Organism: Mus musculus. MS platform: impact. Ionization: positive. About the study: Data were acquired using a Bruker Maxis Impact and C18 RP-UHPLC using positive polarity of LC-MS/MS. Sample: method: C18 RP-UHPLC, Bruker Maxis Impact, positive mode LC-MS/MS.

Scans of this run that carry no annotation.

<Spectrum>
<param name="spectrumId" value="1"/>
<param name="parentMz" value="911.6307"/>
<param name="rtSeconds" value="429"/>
<peak_mz>117.090 911.631</peak_mz>
<i>6 999</i>
</Spectrum>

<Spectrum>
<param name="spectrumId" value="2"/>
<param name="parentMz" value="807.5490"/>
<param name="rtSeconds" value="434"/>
<peak_mz>807.546</peak_mz>
<i>999</i>
</Spectrum>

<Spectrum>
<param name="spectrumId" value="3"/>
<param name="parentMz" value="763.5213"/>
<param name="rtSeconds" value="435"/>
<peak_mz>737.929 760.492 763.519</peak_mz>
<i>13 15 999</i>
</Spectrum>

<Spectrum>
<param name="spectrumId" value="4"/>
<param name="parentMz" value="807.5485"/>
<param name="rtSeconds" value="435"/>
<peak_mz>807.546</peak_mz>
<i>999</i>
</Spectrum>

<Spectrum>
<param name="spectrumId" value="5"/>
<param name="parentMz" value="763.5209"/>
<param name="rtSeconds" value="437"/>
<peak_mz>737.935 763.520</peak_mz>
<i>9 999</i>
</Spectrum>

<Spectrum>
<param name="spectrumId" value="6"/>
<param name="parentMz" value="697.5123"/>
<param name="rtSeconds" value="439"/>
<peak_mz>81.069 97.063 99.079 101.095 115.074 117.089 157.120 158.124 175.130 215.164 233.175 694.456 694.952 695.486</peak_mz>
<i>50 36 218 31 201 161 999 125 106 59 31 104 48 64</i>
</Spectrum>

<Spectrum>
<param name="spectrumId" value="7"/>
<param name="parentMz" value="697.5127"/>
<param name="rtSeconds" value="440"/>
<peak_mz>81.069 99.079 115.073 117.090 157.120 158.124 175.132 215.164</peak_mz>
<i>47 294 237 79 999 119 40 60</i>
</Spectrum>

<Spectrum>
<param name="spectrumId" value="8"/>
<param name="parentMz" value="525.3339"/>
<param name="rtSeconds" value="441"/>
<peak_mz>117.054 194.086 223.108 252.128 353.178 371.192 429.245 496.332 496.830 525.333</peak_mz>
<i>25 36 27 18 14 19 15 48 17 999</i>
</Spectrum>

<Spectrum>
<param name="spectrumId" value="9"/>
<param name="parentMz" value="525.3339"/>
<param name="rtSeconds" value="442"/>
<peak_mz>117.052 194.089 223.109 341.302 348.217 353.174 371.189 496.334 496.833 525.334</peak_mz>
<i>29 21 31 19 17 16 39 23 20 999</i>
</Spectrum>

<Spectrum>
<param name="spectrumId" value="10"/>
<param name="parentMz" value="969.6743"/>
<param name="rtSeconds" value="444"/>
<peak_mz>117.089 233.170 965.719 969.673</peak_mz>
<i>14 5 5 999</i>
</Spectrum>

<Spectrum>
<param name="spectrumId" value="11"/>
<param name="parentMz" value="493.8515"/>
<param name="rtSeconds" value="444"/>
<peak_mz>117.087 203.110 232.133 281.164 289.133 347.176 355.210 371.190 464.806</peak_mz>
<i>925 870 965 727 686 999 564 625 618</i>
</Spectrum>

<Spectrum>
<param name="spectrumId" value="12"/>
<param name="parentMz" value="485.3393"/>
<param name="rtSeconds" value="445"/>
<peak_mz>99.079 117.089 175.129 255.153 291.213 313.196 331.211 371.237 389.250 429.284 447.289</peak_mz>
<i>218 999 253 304 247 804 227 359 390 388 554</i>
</Spectrum>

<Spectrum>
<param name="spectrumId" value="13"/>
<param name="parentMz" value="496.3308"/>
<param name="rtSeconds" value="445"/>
<peak_mz>117.090 174.086 175.132 203.108 247.062 252.148 347.172 389.252 447.291 493.321 493.822 494.316 496.330</peak_mz>
<i>11 6 9 14 5 7 11 5 8 31 41 11 999</i>
</Spectrum>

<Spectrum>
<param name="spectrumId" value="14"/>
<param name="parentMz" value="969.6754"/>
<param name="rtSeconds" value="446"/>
<peak_mz>117.089 175.130 967.622 969.674</peak_mz>
<i>7 6 13 999</i>
</Spectrum>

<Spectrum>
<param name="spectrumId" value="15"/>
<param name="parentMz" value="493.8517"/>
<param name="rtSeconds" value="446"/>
<peak_mz>117.087 175.132 194.106 203.112 232.133 261.153 319.194 347.172 389.245 405.217 447.288 464.302</peak_mz>
<i>597 759 525 759 999 575 452 675 865 648 502 547</i>
</Spectrum>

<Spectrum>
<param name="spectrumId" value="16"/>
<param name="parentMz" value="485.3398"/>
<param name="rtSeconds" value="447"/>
<peak_mz>117.088 175.128 233.173 255.155 313.199 331.205 332.205 371.239 389.252 390.251 429.284 447.289</peak_mz>
<i>536 512 173 418 612 310 192 380 999 260 446 769</i>
</Spectrum>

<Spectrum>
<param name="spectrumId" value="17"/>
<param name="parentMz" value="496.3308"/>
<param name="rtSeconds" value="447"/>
<peak_mz>117.088 202.100 203.107 252.141 289.133 347.172 371.239 389.249 463.270 493.321 493.823 494.327 494.827 496.330</peak_mz>
<i>5 7 10 6 6 6 7 12 8 37 34 8 10 999</i>
</Spectrum>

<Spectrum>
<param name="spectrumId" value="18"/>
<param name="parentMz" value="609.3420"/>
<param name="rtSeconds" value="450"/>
<peak_mz>606.403 606.895 607.386 609.342</peak_mz>
<i>100 61 32 999</i>
</Spectrum>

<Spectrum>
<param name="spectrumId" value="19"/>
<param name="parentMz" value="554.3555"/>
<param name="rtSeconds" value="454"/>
<peak_mz>117.052 174.071 194.084 223.109 525.350 554.354</peak_mz>
<i>47 18 16 26 17 999</i>
</Spectrum>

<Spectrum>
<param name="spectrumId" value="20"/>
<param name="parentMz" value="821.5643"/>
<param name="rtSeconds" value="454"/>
<peak_mz>622.026 818.532 819.030 819.534 821.563</peak_mz>
<i>7 9 9 7 999</i>
</Spectrum>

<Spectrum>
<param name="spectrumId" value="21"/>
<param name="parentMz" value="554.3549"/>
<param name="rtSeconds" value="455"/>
<peak_mz>117.052 194.085 223.105 254.971 367.188 383.172 429.245 487.300 525.349 525.854 552.349 554.354</peak_mz>
<i>36 26 20 8 43 16 8 10 38 22 9 999</i>
</Spectrum>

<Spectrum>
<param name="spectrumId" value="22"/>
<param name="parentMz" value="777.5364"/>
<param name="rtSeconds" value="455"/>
<peak_mz>777.537</peak_mz>
<i>999</i>
</Spectrum>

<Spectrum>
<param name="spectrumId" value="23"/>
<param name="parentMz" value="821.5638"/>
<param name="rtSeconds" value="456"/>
<peak_mz>818.529 819.042 821.563</peak_mz>
<i>16 9 999</i>
</Spectrum>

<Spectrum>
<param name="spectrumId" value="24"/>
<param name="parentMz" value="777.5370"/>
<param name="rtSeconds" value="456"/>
<peak_mz>777.537</peak_mz>
<i>999</i>
</Spectrum>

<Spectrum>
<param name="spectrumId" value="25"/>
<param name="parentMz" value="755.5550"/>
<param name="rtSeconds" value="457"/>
<peak_mz>81.070 99.079 115.073 117.088 157.120 158.125 175.131 215.164 233.170</peak_mz>
<i>37 207 231 127 999 68 84 101 35</i>
</Spectrum>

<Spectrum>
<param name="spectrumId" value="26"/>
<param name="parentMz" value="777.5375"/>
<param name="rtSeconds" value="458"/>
<peak_mz>777.537</peak_mz>
<i>999</i>
</Spectrum>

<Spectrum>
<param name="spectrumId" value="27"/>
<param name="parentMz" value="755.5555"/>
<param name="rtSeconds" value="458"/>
<peak_mz>99.079 115.074 117.088 157.120 158.124 175.130 215.162 233.176 752.495 753.000</peak_mz>
<i>257 269 94 999 95 68 101 31 43 40</i>
</Spectrum>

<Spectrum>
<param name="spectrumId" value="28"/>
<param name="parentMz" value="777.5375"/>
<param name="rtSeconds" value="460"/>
<peak_mz>777.538</peak_mz>
<i>999</i>
</Spectrum>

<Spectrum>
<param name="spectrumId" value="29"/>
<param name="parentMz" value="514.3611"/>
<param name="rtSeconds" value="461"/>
<peak_mz>59.050 81.029 117.090 118.092 157.121 175.130 197.113 233.171 255.152 273.171 313.199 331.207 371.240 389.253 390.257 429.281 445.275 447.293 448.300 487.334 503.307 505.338</peak_mz>
<i>249 168 999 125 190 621 110 331 204 107 593 420 251 511 121 346 118 661 193 295 108 411</i>
</Spectrum>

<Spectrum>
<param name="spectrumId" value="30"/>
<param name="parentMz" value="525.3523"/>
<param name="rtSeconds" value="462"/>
<peak_mz>313.200 347.173 522.344 522.848 523.344 525.352</peak_mz>
<i>7 6 24 16 10 999</i>
</Spectrum>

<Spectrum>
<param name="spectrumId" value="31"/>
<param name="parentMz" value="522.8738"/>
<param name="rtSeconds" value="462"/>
<peak_mz>117.089 175.131 223.125 256.969 281.172 310.186 313.195 331.211 347.174 389.250 406.221 447.299 493.317 505.340</peak_mz>
<i>999 474 304 568 275 351 315 279 590 872 279 416 427 500</i>
</Spectrum>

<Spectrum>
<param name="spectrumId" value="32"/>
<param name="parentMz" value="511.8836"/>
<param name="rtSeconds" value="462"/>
<peak_mz>59.051 81.030 115.075 117.089 157.112 175.130 233.178 255.153 313.198 331.204 371.236 387.239 389.250 390.255 429.281 445.271 447.293 487.331 505.338 506.334</peak_mz>
<i>194 140 154 886 244 602 233 210 624 683 253 142 925 292 294 138 999 161 563 147</i>
</Spectrum>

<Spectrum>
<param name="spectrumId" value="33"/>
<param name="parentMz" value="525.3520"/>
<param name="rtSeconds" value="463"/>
<peak_mz>203.109 522.345 522.843 523.342 525.352</peak_mz>
<i>10 27 18 9 999</i>
</Spectrum>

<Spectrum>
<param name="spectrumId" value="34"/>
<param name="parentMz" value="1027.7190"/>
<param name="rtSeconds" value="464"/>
<peak_mz>622.040 1023.762 1025.647 1027.717</peak_mz>
<i>5 6 5 999</i>
</Spectrum>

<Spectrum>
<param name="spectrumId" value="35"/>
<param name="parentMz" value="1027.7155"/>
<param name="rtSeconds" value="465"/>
<peak_mz>117.087 1027.719</peak_mz>
<i>8 999</i>
</Spectrum>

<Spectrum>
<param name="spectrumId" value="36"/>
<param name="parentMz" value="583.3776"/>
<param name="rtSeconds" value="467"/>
<peak_mz>117.052 194.087 223.115 252.130 501.116 518.125 519.122 521.127 537.139 554.376 554.878 558.027 583.377</peak_mz>
<i>18 21 18 15 17 17 21 26 14 44 25 17 999</i>
</Spectrum>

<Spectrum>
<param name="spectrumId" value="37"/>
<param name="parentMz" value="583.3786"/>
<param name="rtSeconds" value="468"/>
<peak_mz>117.053 174.069 194.090 223.108 252.131 313.167 519.122 525.355 525.861 554.375 554.874 555.383 558.021 583.377</peak_mz>
<i>26 7 8 18 13 8 11 7 10 26 13 9 7 999</i>
</Spectrum>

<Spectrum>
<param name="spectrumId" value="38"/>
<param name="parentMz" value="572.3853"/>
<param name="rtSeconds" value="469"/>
<peak_mz>117.052 117.090 118.055 157.076 175.094 313.165 371.204 389.218 429.238 447.264 545.334</peak_mz>
<i>999 58 67 56 240 150 113 139 60 104 65</i>
</Spectrum>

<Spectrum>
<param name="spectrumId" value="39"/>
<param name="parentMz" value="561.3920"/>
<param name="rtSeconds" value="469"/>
<peak_mz>117.053 175.134 525.355 525.855 526.358</peak_mz>
<i>999 224 911 487 178</i>
</Spectrum>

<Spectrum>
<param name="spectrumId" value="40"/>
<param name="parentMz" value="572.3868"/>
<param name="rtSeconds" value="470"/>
<peak_mz>117.054 118.057 175.096 255.124 331.169 371.203 389.218 430.247 487.284</peak_mz>
<i>999 154 98 47 52 70 88 64 67</i>
</Spectrum>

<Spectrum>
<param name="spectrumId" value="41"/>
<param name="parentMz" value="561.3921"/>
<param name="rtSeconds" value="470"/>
<peak_mz>117.053 117.091 175.130 201.092 230.118 233.169 525.350 525.854</peak_mz>
<i>767 332 222 174 155 240 974 999</i>
</Spectrum>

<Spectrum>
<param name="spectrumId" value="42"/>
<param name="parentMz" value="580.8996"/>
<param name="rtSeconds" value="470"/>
<peak_mz>117.054 194.088 223.107 252.132 281.151 310.182 389.214 554.375 554.877 577.395 577.895</peak_mz>
<i>999 316 462 281 177 170 177 807 417 336 225</i>
</Spectrum>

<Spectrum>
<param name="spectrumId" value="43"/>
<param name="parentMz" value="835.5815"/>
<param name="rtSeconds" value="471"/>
<peak_mz>835.581</peak_mz>
<i>999</i>
</Spectrum>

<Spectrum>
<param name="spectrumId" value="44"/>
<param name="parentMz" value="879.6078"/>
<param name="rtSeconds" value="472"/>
<peak_mz>157.120 877.532 879.607</peak_mz>
<i>12 10 999</i>
</Spectrum>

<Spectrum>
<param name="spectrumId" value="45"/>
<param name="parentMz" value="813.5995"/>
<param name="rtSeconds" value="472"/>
<peak_mz>81.068 99.079 100.081 115.075 117.088 157.121 158.125 175.133 215.164 216.163</peak_mz>
<i>33 317 36 243 98 999 117 33 135 30</i>
</Spectrum>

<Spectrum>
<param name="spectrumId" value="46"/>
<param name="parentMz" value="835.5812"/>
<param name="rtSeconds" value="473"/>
<peak_mz>835.581</peak_mz>
<i>999</i>
</Spectrum>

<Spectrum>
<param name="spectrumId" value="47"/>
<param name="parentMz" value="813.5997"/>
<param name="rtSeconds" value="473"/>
<peak_mz>99.079 101.095 115.073 117.089 157.121 158.123 175.131 215.164</peak_mz>
<i>252 33 220 99 999 110 75 140</i>
</Spectrum>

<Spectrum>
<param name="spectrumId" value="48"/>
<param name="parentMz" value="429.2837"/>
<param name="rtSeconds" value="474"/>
<peak_mz>164.982 173.048 174.088 203.114 231.091 232.132 289.130 308.152 311.294 312.296 329.178 347.183 405.223 426.274 426.780 427.273 427.775 429.284</peak_mz>
<i>105 49 39 73 63 115 72 42 268 40 54 55 49 151 252 38 42 999</i>
</Spectrum>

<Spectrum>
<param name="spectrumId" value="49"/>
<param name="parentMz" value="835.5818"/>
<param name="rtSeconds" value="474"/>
<peak_mz>835.581</peak_mz>
<i>999</i>
</Spectrum>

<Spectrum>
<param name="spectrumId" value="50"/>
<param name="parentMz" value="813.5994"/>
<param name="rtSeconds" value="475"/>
<peak_mz>99.079 115.074 117.090 157.121 158.124 175.132 215.164 233.172</peak_mz>
<i>227 174 95 999 93 54 123 37</i>
</Spectrum>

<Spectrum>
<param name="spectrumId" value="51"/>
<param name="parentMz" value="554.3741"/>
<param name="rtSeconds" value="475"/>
<peak_mz>117.090 175.133 389.250 551.366 551.867 552.373 554.374</peak_mz>
<i>11 9 6 18 15 8 999</i>
</Spectrum>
